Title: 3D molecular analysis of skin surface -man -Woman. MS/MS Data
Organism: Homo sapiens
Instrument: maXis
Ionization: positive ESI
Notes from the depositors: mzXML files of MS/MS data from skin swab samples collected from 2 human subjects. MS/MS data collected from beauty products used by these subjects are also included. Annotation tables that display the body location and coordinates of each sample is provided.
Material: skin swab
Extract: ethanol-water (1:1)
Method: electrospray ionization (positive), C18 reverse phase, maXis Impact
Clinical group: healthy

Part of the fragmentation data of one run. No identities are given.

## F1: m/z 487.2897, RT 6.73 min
mz <- c(485.7877, 485.2931, 453.3373, 451.3401, 445.1836, 419.1869, 417.2642, 410.3490, 409.3460, 408.3387, 407.3829, 407.3365, 401.1660, 394.1154, 383.1413, 365.1487, 353.3300, 350.2987, 328.2467, 319.2759, 301.2737, 291.2143, 258.9984, 257.2450, 254.2986, 239.9821, 239.1494, 227.9698, 213.2208, 198.0453, 145.0874, 135.0890, 133.0817, 130.0544, 124.0293, 114.0978)
intensity <- c(359, 444, 114, 137, 114, 143, 129, 178, 137, 660, 225, 999, 111, 126, 117, 205, 114, 172, 120, 117, 199, 120, 126, 231, 158, 126, 245, 123, 181, 126, 137, 143, 397, 129, 120, 169)

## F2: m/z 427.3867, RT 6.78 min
mz <- c(427.3860, 425.3698, 424.8527, 423.7909, 419.3610, 411.3257, 397.2316, 390.2924, 386.2608, 385.1702, 384.1553, 377.2235, 371.1638, 348.2235, 339.2458, 325.3273, 324.3234, 322.2027, 310.3105, 310.2789, 309.3062, 309.2748, 309.2315, 286.2768, 284.2934, 283.2607, 281.1777, 267.2603, 266.0155, 255.8723, 210.1342, 200.9185, 178.0706, 160.9349, 135.1122)
intensity <- c(296, 93, 64, 91, 78, 81, 98, 59, 88, 93, 103, 125, 81, 95, 78, 135, 999, 100, 83, 81, 91, 233, 91, 157, 95, 71, 69, 76, 78, 64, 130, 91, 103, 154, 100)

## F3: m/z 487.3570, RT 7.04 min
mz <- c(487.3614, 485.7227, 485.3540, 484.5920, 484.1448, 483.3000, 483.1714, 470.1676, 468.4041, 461.7811, 457.2288, 453.8092, 448.2762, 445.3606, 442.2327, 425.3453, 419.4305, 412.1699, 389.1099, 352.3435, 341.2467, 313.1781, 312.8929, 259.1750, 245.9201, 243.8427, 238.2620, 232.1208, 201.1076, 193.0802, 191.1794, 188.1806, 159.1322, 144.0800, 117.0679)
intensity <- c(999, 32, 37, 77, 36, 36, 62, 37, 37, 48, 58, 34, 50, 52, 45, 38, 58, 63, 53, 55, 42, 46, 42, 46, 32, 57, 48, 74, 45, 45, 50, 44, 66, 86, 59)

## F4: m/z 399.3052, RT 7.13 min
mz <- c(399.3087, 397.2834, 397.0930, 393.9264, 393.0894, 389.2121, 384.1086, 380.2294, 370.0909, 355.2299, 318.6757, 313.0373, 312.2994, 311.2893, 311.1000, 309.2667, 302.1503, 288.0038, 285.1466, 283.2642, 281.2394, 275.2388, 274.0382, 271.2284, 268.0517, 207.1445, 205.1013, 195.1378, 181.1247, 179.7879, 163.1493, 154.1775)
intensity <- c(999, 48, 67, 54, 49, 53, 44, 81, 46, 48, 85, 38, 48, 184, 49, 38, 58, 45, 79, 36, 112, 49, 67, 56, 52, 37, 65, 53, 73, 45, 77, 45)

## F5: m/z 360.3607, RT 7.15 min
mz <- c(360.3622, 348.6767, 340.3500, 326.2379, 325.3004, 304.7608, 300.2296, 282.9626, 281.2446, 269.9219, 268.2987, 267.2573, 260.2012, 255.8564, 243.2152, 241.8359, 226.9554, 221.2704, 218.0727, 195.1238, 158.9614, 155.8898, 91.0594)
intensity <- c(999, 35, 53, 64, 40, 53, 52, 54, 104, 19, 52, 54, 40, 35, 53, 43, 59, 29, 24, 32, 47, 37, 58)

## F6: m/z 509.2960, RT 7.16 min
mz <- c(509.3014, 507.7813, 507.3366, 507.2791, 506.8152, 506.3029, 501.3212, 498.8199, 488.3975, 475.2866, 471.2469, 469.2744, 453.7285, 451.7507, 435.2993, 423.3525, 419.8869, 410.2928, 399.7744, 393.2036, 366.1840, 333.2130, 329.2213, 328.2073, 327.2013, 268.1916, 261.1492, 255.2298, 230.8096, 230.0482, 189.1127, 182.0875, 147.1180, 131.1281, 128.1054, 107.0828)
intensity <- c(999, 152, 130, 189, 408, 195, 121, 164, 124, 133, 124, 121, 121, 136, 133, 118, 136, 145, 161, 152, 127, 148, 121, 152, 346, 127, 285, 121, 142, 167, 145, 121, 118, 204, 155, 127)

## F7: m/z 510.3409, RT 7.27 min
mz <- c(510.3428, 508.2885, 507.2924, 497.5141, 493.3454, 491.3183, 475.3737, 474.3414, 473.3709, 461.4903, 431.3842, 430.3736, 421.3402, 415.1938, 403.9320, 379.3993, 337.7335, 336.1917, 327.1895, 312.2943, 312.0836, 311.2899, 301.8354, 273.1855, 241.0906, 221.1373, 219.1794, 191.1739, 155.1081, 133.0867, 100.8693, 98.1039)
intensity <- c(999, 110, 154, 163, 197, 183, 144, 197, 207, 255, 115, 149, 163, 197, 163, 202, 163, 183, 183, 226, 48, 682, 96, 144, 255, 192, 163, 149, 269, 173, 139, 149)

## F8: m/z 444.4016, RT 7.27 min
mz <- c(444.4035, 441.4252, 425.3822, 423.3568, 410.3616, 402.2079, 401.2483, 401.2164, 388.9725, 357.7589, 343.2608, 331.2143, 326.3244, 325.3256, 325.3005, 313.2486, 312.3030, 311.2928, 289.1837, 267.2506, 259.7809, 243.9422, 228.1444, 225.0047, 189.8388, 163.2078, 161.0915, 145.1715, 127.0735, 127.0421, 125.1669, 97.0874)
intensity <- c(999, 62, 79, 107, 62, 75, 79, 60, 102, 56, 64, 92, 73, 77, 68, 58, 154, 290, 55, 79, 60, 58, 92, 64, 56, 77, 58, 56, 81, 68, 60, 107)

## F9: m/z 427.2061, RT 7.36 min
mz <- c(427.2083, 425.3366, 425.2186, 418.7617, 412.3068, 411.3051, 409.3457, 396.0698, 391.3072, 381.3358, 369.7152, 364.9051, 349.2788, 340.6693, 336.8668, 334.1472, 327.3063, 325.2642, 322.3203, 313.2200, 271.2018, 257.2381, 247.2481, 243.1126, 240.2443, 232.1842, 228.0840, 227.0362, 193.8829, 181.8887, 148.0827, 133.0885, 131.0300, 129.0531, 111.0842, 107.0683)
intensity <- c(999, 53, 109, 38, 36, 44, 45, 38, 33, 38, 59, 39, 40, 40, 32, 43, 33, 48, 38, 39, 44, 43, 43, 36, 33, 39, 49, 49, 42, 42, 32, 46, 34, 37, 32, 38)

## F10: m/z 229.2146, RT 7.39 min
mz <- c(229.2180, 212.2050, 199.1253, 197.7935, 189.8757, 189.0169, 173.1621, 163.9421, 163.1517, 153.1313, 145.1235, 135.1006, 114.9755, 103.0780)
intensity <- c(999, 180, 191, 289, 27, 202, 180, 246, 328, 279, 213, 71, 60, 224)

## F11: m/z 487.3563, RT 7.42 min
mz <- c(487.3599, 485.7415, 485.3409, 467.3884, 449.0859, 448.0991, 431.3143, 428.1826, 425.2799, 415.7053, 377.1737, 360.0744, 353.3495, 349.0043, 343.8366, 335.1491, 313.2065, 298.0028, 285.1434, 260.1520, 237.1059, 236.1226, 220.1084, 201.0936, 188.0907, 187.0957, 186.0952, 183.0693, 178.1000, 177.0974, 177.0656, 176.0580, 173.1309, 148.0587, 107.0871, 101.0593)
intensity <- c(999, 60, 52, 43, 56, 58, 40, 63, 43, 52, 41, 40, 58, 75, 44, 55, 46, 63, 39, 64, 46, 43, 51, 53, 47, 52, 49, 50, 46, 44, 56, 75, 49, 53, 43, 50)

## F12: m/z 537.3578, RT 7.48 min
mz <- c(537.3626, 535.8353, 535.4484, 535.3655, 534.8237, 534.5322, 534.3718, 534.3238, 507.2747, 505.3086, 501.9408, 493.8846, 472.2370, 471.2331, 453.2410, 440.2424, 428.4705, 419.2917, 417.0409, 415.8062, 409.2050, 369.3022, 363.1396, 324.6975, 324.2422, 315.6767, 308.2348, 287.1597, 286.2027, 276.1606, 261.1556, 243.1562, 205.0927, 197.2257, 133.0854, 107.0931)
intensity <- c(999, 333, 366, 444, 848, 385, 372, 908, 287, 437, 261, 326, 287, 392, 313, 261, 353, 326, 372, 268, 418, 281, 300, 366, 268, 359, 320, 326, 326, 320, 300, 313, 333, 268, 346, 274)

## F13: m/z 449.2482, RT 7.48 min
mz <- c(447.3091, 447.2398, 431.3799, 431.2311, 429.0515, 417.7322, 415.3680, 409.1930, 404.8283, 397.2990, 396.1374, 381.2894, 378.6628, 373.1985, 371.3107, 370.2964, 369.8532, 369.3788, 369.2978, 369.2296, 367.3999, 367.2969, 365.0499, 357.0852, 353.2704, 321.1460, 315.0051, 232.7610, 222.1506, 213.1687, 203.7580, 197.1139, 178.9747, 163.1670, 139.1489)
intensity <- c(105, 93, 60, 50, 12, 50, 27, 77, 39, 108, 37, 46, 83, 81, 99, 192, 25, 33, 999, 79, 48, 64, 50, 87, 62, 77, 62, 19, 10, 79, 77, 89, 83, 77, 72)

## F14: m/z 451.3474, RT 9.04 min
mz <- c(451.3519, 449.3892, 449.3497, 449.3175, 448.4024, 437.3491, 431.2808, 413.2718, 411.1804, 382.3084, 382.0439, 381.2973, 376.2346, 375.2277, 374.7960, 314.3273, 267.1172, 249.9094, 195.8445, 195.1183, 178.1184, 118.0908, 82.1134)
intensity <- c(999, 165, 428, 150, 255, 300, 240, 278, 38, 300, 300, 398, 300, 210, 203, 255, 105, 38, 38, 308, 368, 300, 210)

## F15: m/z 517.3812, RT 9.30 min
mz <- c(515.8730, 515.3894, 515.2945, 514.9783, 508.3018, 493.5663, 491.2917, 480.9487, 475.4603, 454.2587, 447.8884, 415.3803, 379.9111, 378.8915, 376.9028, 349.8782, 298.3427, 279.1123, 264.9195, 251.1247, 243.9390, 242.9329, 235.1306, 234.1173, 233.1155, 227.0964, 161.9085, 158.9690, 145.9976, 80.0310)
intensity <- c(404, 528, 382, 595, 292, 303, 382, 325, 359, 359, 730, 393, 337, 348, 314, 505, 471, 314, 370, 550, 427, 539, 494, 483, 999, 359, 382, 572, 382, 438)

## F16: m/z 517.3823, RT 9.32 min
mz <- c(517.3870, 515.8646, 515.4197, 515.3818, 515.3445, 514.8444, 514.4055, 514.3513, 513.5391, 507.3651, 493.3149, 488.1331, 475.3524, 452.8011, 397.3630, 381.2939, 378.3149, 365.3242, 351.2202, 317.8947, 312.8474, 298.6732, 294.9323, 291.1606, 270.3226, 266.0808, 265.2665, 243.9517, 242.9176, 233.1142, 226.9510, 129.0896)
intensity <- c(999, 138, 82, 130, 337, 50, 96, 90, 64, 130, 135, 50, 80, 48, 104, 120, 82, 53, 135, 90, 69, 90, 104, 130, 135, 74, 101, 114, 72, 144, 234, 133)

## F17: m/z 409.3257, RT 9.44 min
mz <- c(409.3286, 407.3477, 407.2828, 402.8564, 372.0651, 371.4050, 370.3625, 366.7821, 360.8410, 335.0612, 331.0186, 328.8675, 325.0132, 319.0912, 309.1895, 287.9427, 267.7355, 244.8592, 216.9309, 203.0739)
intensity <- c(999, 85, 66, 60, 39, 25, 92, 96, 87, 94, 108, 34, 57, 62, 14, 78, 73, 48, 34, 89)

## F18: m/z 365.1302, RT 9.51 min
mz <- c(363.2450, 363.1714, 362.7482, 360.3337, 360.2355, 339.2192, 332.7002, 302.1563, 272.3202, 256.2857, 228.9712, 226.9487, 226.1250, 158.9614, 95.0835)
intensity <- c(253, 308, 148, 222, 234, 31, 284, 234, 117, 296, 31, 999, 148, 808, 216)

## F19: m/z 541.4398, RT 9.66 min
mz <- c(541.4359, 539.6940, 539.6124, 539.5632, 539.5182, 539.4050, 539.3334, 539.0930, 539.0138, 538.5973, 538.4509, 537.8922, 521.3210, 510.8469, 495.9214, 472.3364, 430.9130, 417.2361, 410.4219, 404.9115, 382.3473, 362.9235, 355.2972, 352.8704, 336.9249, 326.2560, 297.9750, 289.0889, 269.9481, 200.9467)
intensity <- c(999, 216, 234, 182, 285, 337, 151, 125, 208, 147, 173, 221, 138, 380, 143, 147, 143, 208, 147, 238, 164, 234, 212, 143, 190, 147, 147, 147, 134, 212)

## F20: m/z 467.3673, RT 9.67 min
mz <- c(467.3722, 465.3667, 462.1397, 411.8379, 397.2430, 391.8860, 387.6894, 381.2618, 352.2346, 327.2233, 276.8355, 245.1432, 223.2820, 173.9302)
intensity <- c(999, 120, 43, 28, 70, 98, 37, 98, 150, 31, 80, 162, 67, 70)

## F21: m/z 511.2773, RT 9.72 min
mz <- c(509.6535, 509.5798, 509.4208, 509.3490, 508.5802, 508.5318, 505.3366, 503.6558, 479.3578, 469.3229, 448.0241, 386.3203, 298.3468, 294.9394, 290.3120, 287.8421, 284.3309, 261.1112, 242.9178, 238.8988, 226.9574, 144.9344, 142.9439, 119.0664)
intensity <- c(711, 605, 257, 575, 757, 409, 257, 378, 469, 500, 242, 378, 575, 636, 636, 182, 999, 560, 424, 545, 484, 787, 575, 681)

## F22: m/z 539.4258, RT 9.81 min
mz <- c(539.4271, 537.8768, 537.7780, 537.6093, 537.4905, 537.3685, 537.3060, 536.6076, 536.4239, 535.2641, 534.9142, 534.5782, 522.9171, 517.2751, 513.8180, 506.3919, 479.0038, 472.9074, 470.4349, 469.4339, 469.3285, 456.9221, 448.8618, 426.3554, 387.2862, 369.2334, 358.7382, 336.9145, 335.4110, 313.3083, 298.3529, 284.3302, 235.1202, 226.9480, 183.0799)
intensity <- c(999, 171, 55, 227, 68, 245, 79, 162, 100, 57, 87, 66, 92, 112, 83, 92, 59, 59, 61, 55, 66, 59, 63, 65, 88, 63, 53, 111, 92, 61, 57, 90, 90, 72, 68)

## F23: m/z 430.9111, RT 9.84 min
mz <- c(429.3691, 429.3134, 429.2331, 400.3318, 362.9217, 338.7071, 329.2869, 317.2736, 311.2950, 294.9308, 248.9412, 228.9658, 227.9580, 226.9529, 226.7516, 184.8860, 158.9685, 141.8905, 136.0741, 102.0943)
intensity <- c(69, 112, 51, 85, 51, 40, 91, 104, 91, 115, 32, 69, 75, 999, 149, 24, 75, 56, 59, 104)

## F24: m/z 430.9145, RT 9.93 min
mz <- c(429.3320, 429.2083, 393.3023, 366.0812, 362.9315, 322.9033, 320.8643, 312.3086, 311.3035, 309.2805, 294.9358, 235.9970, 228.1864, 227.9580, 227.0844, 226.9506, 226.9134, 226.7935, 207.2418, 158.9578, 145.1163, 111.0633, 90.9777)
intensity <- c(135, 131, 79, 69, 253, 95, 108, 168, 122, 105, 145, 16, 145, 99, 36, 999, 194, 95, 112, 158, 151, 16, 108)

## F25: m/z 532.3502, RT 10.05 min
mz <- c(530.5449, 530.3936, 530.0269, 529.9169, 529.8669, 529.3490, 526.0981, 522.5570, 522.1158, 510.3403, 508.3145, 504.2974, 496.3197, 490.4619, 489.8142, 489.3395, 476.2237, 466.8194, 465.7922, 465.2055, 430.9082, 386.3641, 371.1630, 362.9230, 326.3274, 263.2372, 226.9465, 221.1310)
intensity <- c(261, 999, 329, 363, 874, 375, 341, 431, 227, 738, 329, 295, 443, 352, 375, 375, 534, 443, 545, 397, 522, 352, 500, 375, 239, 477, 545, 624)

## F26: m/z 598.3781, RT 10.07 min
mz <- c(596.5126, 562.8051, 558.4600, 557.1438, 556.8854, 527.8713, 518.9919, 509.4015, 489.0573, 464.7966, 411.3698, 208.1624, 156.8430)
intensity <- c(673, 999, 937, 489, 449, 856, 754, 204, 102, 550, 754, 102, 122)
